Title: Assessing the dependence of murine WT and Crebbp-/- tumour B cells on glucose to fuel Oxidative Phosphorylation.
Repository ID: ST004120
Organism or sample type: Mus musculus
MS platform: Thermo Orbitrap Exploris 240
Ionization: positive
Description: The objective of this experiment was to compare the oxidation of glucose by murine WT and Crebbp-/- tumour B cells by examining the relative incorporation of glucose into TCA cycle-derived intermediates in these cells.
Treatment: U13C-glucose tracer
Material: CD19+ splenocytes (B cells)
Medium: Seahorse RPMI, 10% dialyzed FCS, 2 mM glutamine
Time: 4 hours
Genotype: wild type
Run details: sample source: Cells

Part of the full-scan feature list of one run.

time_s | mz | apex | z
1244 | 84.056 | 5.7e4 | -
1244 | 76.039 | 4.7e4 | -
1246 | 194.085 | 5.9e5 | -
1247 | 195.123 | 8.7e4 | -
1250 | 137.107 | 5.1e5 | 1
1251 | 212.089 | 1.0e5 | -
1252 | 103.087 | 8.5e5 | -
1252 | 98.071 | 7.7e5 | -
1252 | 119.082 | 5.7e5 | -
1252 | 124.087 | 3.3e5 | -
1252 | 101.071 | 2.7e5 | -
1252 | 128.082 | 1.2e5 | -
1252 | 86.084 | 9.7e4 | -
1252 | 87.055 | 9.0e4 | -
1252 | 76.039 | 8.4e4 | -
1252 | 144.077 | 8.1e4 | -
1252 | 97.076 | 7.4e4 | -
1252 | 84.056 | 7.2e4 | -
1252 | 101.035 | 4.8e4 | -
1253 | 122.071 | 1.4e5 | -
1253 | 115.087 | 8.9e4 | -
1253 | 137.082 | 5.2e4 | -
1255 | 172.072 | 1.1e5 | -
1256 | 212.089 | 1.0e5 | -
1261 | 103.087 | 4.8e5 | -
1261 | 98.071 | 4.4e5 | -
1261 | 219.174 | 2.3e5 | 1
1261 | 124.087 | 2.2e5 | -
1261 | 215.094 | 5.0e4 | -
1268 | 212.098 | 3.2e5 | 1
1268 | 212.103 | 8.9e4 | -
1270 | 194.085 | 6.4e5 | -
1270 | 95.061 | 6.3e5 | -
1272 | 103.087 | 6.5e5 | -
1272 | 98.071 | 4.6e5 | -
1272 | 124.087 | 2.0e5 | -
1272 | 110.071 | 1.4e5 | -
1272 | 115.087 | 5.8e4 | -
1273 | 316.304 | 2.7e5 | 1
1276 | 298.347 | 8.3e4 | -
1278 | 212.089 | 1.1e5 | -
1278 | 194.085 | 6.5e5 | -
1279 | 85.076 | 9.3e5 | -
1279 | 98.071 | 8.9e5 | -
1279 | 124.087 | 4.1e5 | -
1282 | 195.123 | 7.0e4 | -
1283 | 103.087 | 7.6e5 | -
1283 | 101.071 | 2.3e5 | -
1283 | 110.071 | 1.5e5 | -
1283 | 172.072 | 1.1e5 | -
1283 | 87.055 | 7.5e4 | -
1283 | 97.076 | 6.8e4 | -
1283 | 76.039 | 5.9e4 | -
1283 | 84.056 | 5.0e4 | -
1283 | 137.082 | 4.8e4 | -
1284 | 119.082 | 4.3e5 | -
1284 | 122.071 | 1.4e5 | -
1284 | 125.082 | 1.2e5 | -
1284 | 144.077 | 7.6e4 | -
1284 | 86.084 | 7.0e4 | -
1284 | 115.087 | 6.2e4 | -
1285 | 212.089 | 1.2e5 | -
1286 | 195.123 | 7.4e4 | -
1288 | 215.094 | 6.1e4 | -
1289 | 194.085 | 6.2e5 | -
1291 | 95.061 | 7.9e5 | -
1292 | 100.078 | 5.3e4 | -
1293 | 103.087 | 5.7e5 | -
1293 | 98.071 | 4.3e5 | -
1293 | 110.071 | 1.0e5 | -
1294 | 124.087 | 1.8e5 | -
1294 | 195.123 | 7.4e4 | -
1296 | 195.123 | 6.0e4 | -
1300 | 212.089 | 1.2e5 | -
1304 | 195.123 | 6.8e4 | -
1305 | 101.071 | 2.6e5 | -
1305 | 124.087 | 2.1e5 | -
1305 | 110.071 | 1.9e5 | -
1305 | 125.082 | 1.4e5 | -
1305 | 126.103 | 1.2e5 | -
1305 | 97.076 | 1.0e5 | -
1305 | 87.055 | 6.7e4 | -
1306 | 98.071 | 4.7e5 | -
1307 | 194.085 | 6.6e5 | -
1310 | 195.123 | 7.9e4 | -
1312 | 212.090 | 1.6e5 | -
1313 | 171.116 | 4.7e4 | -
1313 | 103.087 | 8.3e5 | -
1313 | 98.071 | 4.3e5 | -
1313 | 124.087 | 1.7e5 | -
1313 | 122.071 | 1.1e5 | -
1315 | 194.085 | 6.9e5 | -
1315 | 215.094 | 5.8e4 | -
1319 | 194.085 | 7.0e5 | -
1322 | 95.061 | 8.1e5 | -
1323 | 85.076 | 8.1e5 | -
1323 | 103.087 | 4.9e5 | -
1323 | 98.071 | 4.4e5 | -
1323 | 124.087 | 1.7e5 | -
1323 | 101.071 | 1.5e5 | -
1323 | 87.055 | 7.0e4 | -
1324 | 172.072 | 4.9e4 | -
1325 | 195.123 | 7.4e4 | -
1325 | 213.101 | 5.4e4 | -
1326 | 212.089 | 1.5e5 | -
1327 | 124.087 | 4.6e5 | -
1327 | 126.103 | 1.1e5 | -
1329 | 95.061 | 8.4e5 | -
1333 | 98.071 | 5.7e5 | -
1333 | 103.087 | 5.0e5 | -
1333 | 124.087 | 2.2e5 | -
1333 | 101.071 | 1.8e5 | -
1336 | 194.085 | 6.9e5 | -
1337 | 195.123 | 7.8e4 | -
1338 | 215.094 | 7.0e4 | -
1340 | 124.087 | 3.7e5 | -
1340 | 101.071 | 2.3e5 | -
1340 | 212.089 | 1.6e5 | -
1340 | 97.076 | 7.6e4 | -
1345 | 212.089 | 1.3e5 | -
1345 | 195.123 | 6.7e4 | -
1346 | 95.061 | 8.7e5 | -
1347 | 124.087 | 3.8e5 | -
1347 | 101.071 | 2.9e5 | -
1347 | 122.071 | 1.8e5 | -
1347 | 110.071 | 1.5e5 | -
1347 | 87.055 | 1.2e5 | -
1347 | 126.103 | 1.1e5 | -
1347 | 172.072 | 9.3e4 | -
1347 | 140.082 | 7.4e4 | -
1348 | 215.094 | 7.5e4 | -
1348 | 194.085 | 7.7e5 | -
1350 | 195.123 | 8.5e4 | -
1351 | 215.094 | 7.3e4 | -
1352 | 212.090 | 1.4e5 | -
1354 | 103.087 | 7.1e5 | -
1354 | 98.071 | 5.8e5 | -
1354 | 124.087 | 2.4e5 | -
1354 | 101.071 | 1.7e5 | -
1357 | 194.085 | 8.0e5 | -
1358 | 195.123 | 6.9e4 | -
1360 | 194.085 | 7.7e5 | -
1361 | 212.088 | 1.7e5 | -
1361 | 383.160 | 5.1e4 | -
1363 | 98.071 | 3.7e5 | -
1363 | 124.087 | 1.1e5 | -
1364 | 95.061 | 8.6e5 | -
1364 | 85.076 | 6.7e5 | -
1364 | 103.087 | 3.8e5 | -
1367 | 195.123 | 5.9e4 | -
1369 | 212.102 | 1.6e5 | -
1370 | 194.085 | 7.9e5 | -
1371 | 103.087 | 6.7e5 | -
1371 | 101.071 | 1.6e5 | -
1371 | 172.072 | 4.4e4 | -
1372 | 98.071 | 5.9e5 | -
1372 | 124.087 | 2.3e5 | -
1372 | 122.071 | 8.2e4 | -
1373 | 95.061 | 8.6e5 | -
1376 | 85.076 | 6.8e5 | -
1376 | 103.087 | 4.0e5 | -
1376 | 124.087 | 1.9e5 | -
